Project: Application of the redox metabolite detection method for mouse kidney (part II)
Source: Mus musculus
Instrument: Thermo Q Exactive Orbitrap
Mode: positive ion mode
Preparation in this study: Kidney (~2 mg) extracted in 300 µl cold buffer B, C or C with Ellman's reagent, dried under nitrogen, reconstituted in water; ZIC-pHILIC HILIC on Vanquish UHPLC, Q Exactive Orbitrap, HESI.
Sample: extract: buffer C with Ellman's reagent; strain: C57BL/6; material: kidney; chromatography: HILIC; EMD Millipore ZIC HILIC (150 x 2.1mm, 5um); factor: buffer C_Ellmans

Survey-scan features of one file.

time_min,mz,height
12.83,732.879,2.2e5
12.83,743.466,2.1e5
12.83,891.758,1.9e5
12.83,676.505,1.8e5
12.83,686.201,1.8e5
12.83,132.077,1.5e5
12.83,130.086,1.4e5
12.83,732.962,1.2e5
12.83,399.251,1.1e5
12.83,600.073,9.9e4
12.83,811.145,8.6e4
12.83,144.138,8.4e4
12.83,744.964,7.4e4
12.83,190.157,7.0e4
12.83,177.958,5.8e4
12.86,115.087,6.3e5
12.86,676.118,2.0e5
12.86,891.358,1.6e5
12.86,676.349,1.4e5
12.86,990.507,1.0e5
12.86,743.549,9.7e4
12.86,70.065,9.6e4
12.86,990.730,9.6e4
12.88,746.296,7.1e4
12.90,810.962,1.9e5
12.90,976.278,1.6e5
12.90,218.150,7.3e4
12.94,810.598,7.5e5
12.94,810.416,4.8e5
12.94,810.325,2.8e5
12.94,810.871,2.8e5
12.94,891.657,1.6e5
12.94,891.557,1.6e5
12.94,810.235,1.5e5
12.94,990.285,1.0e5
12.94,891.858,9.3e4
12.94,990.620,5.9e4
12.97,810.689,6.8e5
12.97,743.049,4.6e5
12.97,742.965,3.4e5
12.97,811.054,1.8e5
12.97,686.124,1.4e5
13.01,177.123,1.8e5
13.01,976.168,8.9e4
13.01,990.396,7.8e4
13.08,357.225,1.7e5
13.08,201.973,5.7e4
13.12,347.229,6.4e5
13.16,275.208,1.5e5
13.16,289.150,1.3e5
13.19,369.250,3.3e5
13.19,164.930,2.2e5
13.19,799.414,8.3e4
13.19,176.924,6.4e4
13.23,198.906,9.0e4
13.23,185.128,6.9e4
13.23,742.797,5.9e4
13.26,151.626,2.2e5
13.30,179.128,1.0e5
13.34,189.135,2.9e5
13.34,242.161,6.1e4
13.37,357.250,4.2e5
13.37,144.102,8.8e4
13.37,878.751,5.8e4
13.41,186.912,9.2e4
13.41,203.007,6.1e4
13.45,162.132,2.3e5
13.48,329.218,1.9e5
13.52,261.192,1.7e5
13.52,798.683,7.0e4
13.56,162.112,6.8e5
13.56,258.110,6.1e5
13.56,132.077,2.2e5
13.56,732.293,1.1e5
13.56,316.188,7.3e4
13.56,166.072,6.2e4
13.56,244.933,5.8e4
13.66,319.161,1.9e5
13.66,369.124,6.8e4
13.70,347.142,3.5e5
13.70,487.214,1.4e5
13.77,798.957,7.7e4
13.81,303.202,5.9e4
13.88,162.112,9.6e4
13.88,779.428,6.6e4
13.88,161.079,6.2e4
13.92,177.102,1.8e5
13.92,157.170,1.3e5
13.92,714.978,1.2e5
13.92,933.699,1.2e5
13.92,779.520,9.2e4
13.92,304.198,6.6e4
13.96,714.727,2.5e5
13.96,714.560,2.3e5
13.96,659.671,1.1e5
13.96,857.368,6.0e4
13.96,403.233,5.7e4
13.99,307.161,2.2e5
13.99,779.610,1.1e5
13.99,659.748,7.7e4
14.02,991.741,2.2e5
14.02,933.641,1.7e5
14.02,714.894,1.7e5
14.02,714.477,1.3e5
14.02,779.428,1.0e5
14.02,705.140,8.7e4
14.02,779.702,7.8e4
14.02,322.910,6.5e4
14.02,799.047,6.4e4
14.02,356.158,5.6e4
14.04,715.061,9.0e4
14.04,881.774,8.8e4
14.04,779.792,7.5e4
14.04,779.883,7.2e4
14.07,714.643,2.2e5
14.07,881.607,1.7e5
14.07,147.107,1.1e5
14.07,363.046,8.8e4
14.07,297.041,8.1e4
14.07,291.024,8.0e4
14.07,651.053,7.7e4
14.09,203.070,8.3e4
14.09,318.213,8.1e4
14.12,191.077,5.9e5
14.12,933.287,1.5e5
14.12,226.086,1.3e5
14.12,148.110,1.2e5
14.12,210.108,1.1e5
14.12,793.596,1.0e5
14.12,311.035,7.8e4
14.12,289.053,7.2e4
14.14,260.171,4.3e5
14.14,129.102,2.7e5
14.14,137.103,2.1e5
14.14,231.069,1.9e5
14.14,705.308,1.4e5
14.14,933.465,1.3e5
14.14,991.805,1.2e5
14.14,358.200,1.2e5
14.14,933.522,1.0e5
14.14,991.992,9.4e4
14.14,249.067,8.3e4
14.14,835.311,7.2e4
14.14,793.448,6.7e4
14.14,317.149,5.8e4
14.17,155.127,7.6e5
14.17,355.154,2.9e5
14.17,225.052,2.3e5
14.17,84.081,2.0e5
14.17,991.680,1.8e5
14.17,659.825,1.6e5
14.17,881.548,1.4e5
14.17,705.222,1.4e5
14.17,209.075,1.3e5
14.17,881.716,7.9e4
14.17,659.593,6.4e4
14.17,252.159,6.1e4
14.19,991.491,1.8e5
14.19,991.554,1.1e5
14.19,933.227,8.7e4
14.19,755.855,7.6e4
14.19,385.029,5.8e4
14.19,857.471,5.6e4
14.22,160.076,4.5e5
14.22,991.866,1.2e5
14.24,835.205,9.9e4
14.24,881.884,7.2e4
14.24,793.696,6.4e4
14.27,933.581,1.2e5
14.27,991.928,7.6e4
14.29,769.153,1.1e5
14.29,769.060,8.7e4
14.32,991.617,1.3e5
14.32,793.545,8.2e4
14.32,705.055,8.1e4
14.32,226.180,7.3e4
14.34,123.594,5.5e5
14.34,218.186,2.2e5
14.34,705.474,7.3e4
14.34,239.128,5.8e4
14.37,100.024,6.3e4
14.39,162.112,4.9e5
14.39,258.110,2.8e5
14.47,934.637,6.0e4
14.47,659.747,5.6e4
14.49,137.071,5.5e5
14.52,933.227,6.0e4
14.57,256.101,1.1e5
14.57,933.584,9.3e4
14.62,175.111,2.4e5
14.62,175.109,1.2e5
14.64,234.185,6.7e4
14.67,70.065,1.1e5
14.72,176.116,7.7e5
14.72,130.097,1.8e5
14.72,116.071,1.5e5
14.72,430.001,1.1e5
14.72,238.114,6.4e4
14.74,197.101,5.6e5
14.74,158.092,2.0e5
14.74,991.556,8.1e4
14.77,70.065,1.3e5
14.77,253.096,8.9e4
14.77,175.105,6.6e4
14.77,219.109,6.6e4
14.79,175.113,3.3e5
14.82,219.083,2.1e5
14.82,175.182,6.5e4
14.84,175.128,1.9e5
14.84,184.124,1.6e5
14.84,175.130,1.3e5
14.84,175.132,6.7e4
14.87,732.460,7.4e4
14.87,991.742,5.8e4
14.92,139.018,1.1e5
14.99,162.907,1.4e5
15.01,115.964,6.9e4
15.21,141.051,7.4e4
15.39,189.135,1.6e5
15.49,184.889,1.2e5
15.49,122.006,6.6e4
15.49,101.071,6.0e4
15.51,258.110,2.1e5
16.36,104.107,8.5e4
16.71,96.957,9.9e4
16.79,120.102,1.8e5
16.79,440.943,8.8e4
17.09,339.264,2.3e5
17.09,162.112,8.8e4
17.09,258.110,6.7e4
17.34,275.207,7.2e4
17.46,130.933,6.7e4
17.56,346.982,1.7e5
17.69,181.939,1.2e5
17.69,277.957,6.3e4
17.71,251.978,8.1e4
17.81,373.945,6.4e4
17.81,102.066,6.3e4
17.84,378.900,1.1e5
17.86,351.937,2.9e5
17.89,257.967,1.4e5
17.89,352.921,1.0e5
17.89,375.937,9.4e4
17.91,274.994,6.7e4
17.99,311.945,1.5e5
18.04,179.990,5.9e4
18.06,256.983,7.9e4
18.09,197.017,1.1e5
18.11,164.103,2.3e5
18.11,452.881,8.3e4
18.19,250.994,9.6e4
18.24,274.944,2.5e5
18.29,155.990,1.2e5
18.31,233.967,3.8e5
18.51,198.001,1.8e5
18.51,438.841,7.0e4
18.51,412.850,5.8e4
18.64,374.903,3.2e5
18.64,300.923,8.6e4
18.68,234.181,1.6e5
18.71,165.087,6.2e5
18.71,178.956,5.9e4
18.76,273.960,3.0e5
18.76,174.001,2.7e5
18.76,422.864,1.2e5
18.76,297.960,1.0e5
18.83,219.983,5.8e4
18.88,195.983,7.2e4
18.98,418.893,1.1e5
18.98,120.972,1.0e5
19.01,296.926,3.5e5
19.01,196.967,1.6e5
19.01,340.916,1.1e5
19.06,400.857,7.3e4
19.08,162.929,3.1e5
19.08,218.949,2.5e5
19.08,136.950,1.3e5
19.11,186.944,2.0e5
19.11,406.888,7.7e4
19.13,366.869,8.1e4
19.16,202.921,4.5e5
19.16,268.893,3.0e5
19.16,308.885,2.7e5
19.16,362.898,2.0e5
19.16,186.912,7.8e4
19.16,224.881,7.6e4
19.16,242.914,6.5e4
19.16,384.880,5.8e4
19.16,184.920,5.7e4
19.18,226.936,1.6e5
19.18,292.908,1.3e5
19.18,284.920,9.7e4
19.18,226.904,9.6e4
19.18,450.851,7.6e4
19.21,358.880,1.2e5
19.21,306.902,9.7e4
19.21,398.872,9.6e4
19.21,388.851,6.2e4
19.23,374.857,2.4e5
19.23,180.964,2.1e5
19.23,414.850,1.9e5
19.23,206.943,1.5e5
19.23,546.793,1.5e5
19.23,464.844,1.0e5
19.23,290.853,6.9e4
19.23,266.897,6.7e4
19.23,330.845,5.8e4
19.26,484.896,2.8e5
19.26,480.822,1.2e5
19.26,570.809,6.9e4
19.28,586.786,8.7e4
19.28,418.871,7.1e4
19.31,312.907,1.1e5
19.31,444.851,1.1e5
19.31,550.814,7.9e4
19.31,478.838,6.1e4
19.33,286.928,1.1e5
19.36,378.879,1.5e5
19.36,128.948,1.0e5
19.38,531.816,1.3e5
19.38,584.800,1.1e5
19.41,484.844,1.2e5
19.41,128.949,1.2e5
19.41,656.778,6.3e4
19.43,581.838,2.0e5
19.43,466.856,7.9e4
19.43,795.738,6.9e4
19.43,752.763,6.1e4
19.46,685.830,2.2e5
19.46,749.803,2.1e5
19.46,601.847,2.0e5
19.46,637.779,7.0e4
19.46,842.803,6.6e4
19.46,659.777,6.0e4
19.48,645.811,1.4e5
19.48,941.721,5.8e4
19.51,769.813,1.8e5
19.53,614.811,5.9e5
19.53,813.776,1.4e5
19.53,667.794,1.3e5
19.53,910.723,9.6e4
19.53,626.790,8.9e4
19.53,678.783,8.7e4
19.53,711.756,8.6e4
19.53,815.748,8.5e4
19.53,908.748,8.4e4
19.53,166.975,8.0e4
19.53,976.668,5.7e4
19.56,698.793,4.1e5
19.56,804.758,3.1e5
19.56,782.776,2.8e5
19.56,826.740,2.6e5
19.56,780.803,2.3e5
19.56,764.739,2.3e5
19.56,833.785,2.0e5
19.56,864.785,1.6e5
19.56,605.792,1.5e5
19.56,886.767,1.4e5
19.56,583.811,1.2e5
19.56,594.801,1.2e5
19.56,897.758,1.2e5
19.56,837.731,9.7e4
19.56,932.704,8.7e4
19.56,498.831,8.5e4
19.56,970.749,7.1e4
19.56,773.757,6.2e4
19.56,572.821,6.1e4
19.56,668.781,5.9e4
19.58,658.775,5.9e5
19.58,636.793,5.7e5
19.58,676.811,4.4e5
19.58,720.776,4.0e5
19.58,592.803,3.9e5
19.58,665.820,2.6e5
19.58,760.794,2.3e5
19.58,791.794,2.2e5
19.58,718.803,2.0e5
19.58,802.785,1.9e5
19.58,928.759,1.9e5
19.58,853.795,1.8e5
19.58,341.885,1.3e5
19.58,212.033,1.3e5
19.58,950.740,1.3e5
19.58,751.775,1.2e5
19.58,855.767,1.2e5
19.58,398.885,1.2e5
19.58,740.787,1.2e5
19.58,625.789,1.1e5
19.58,939.749,1.1e5
19.58,866.758,1.1e5
19.58,835.757,1.1e5
19.58,487.841,1.0e5
19.58,528.856,9.9e4
19.58,762.768,7.3e4
19.58,781.305,6.8e4
19.58,256.059,6.1e4
19.58,234.905,6.1e4
19.61,316.188,1.7e5
19.61,466.841,1.3e5
19.61,551.812,1.2e5
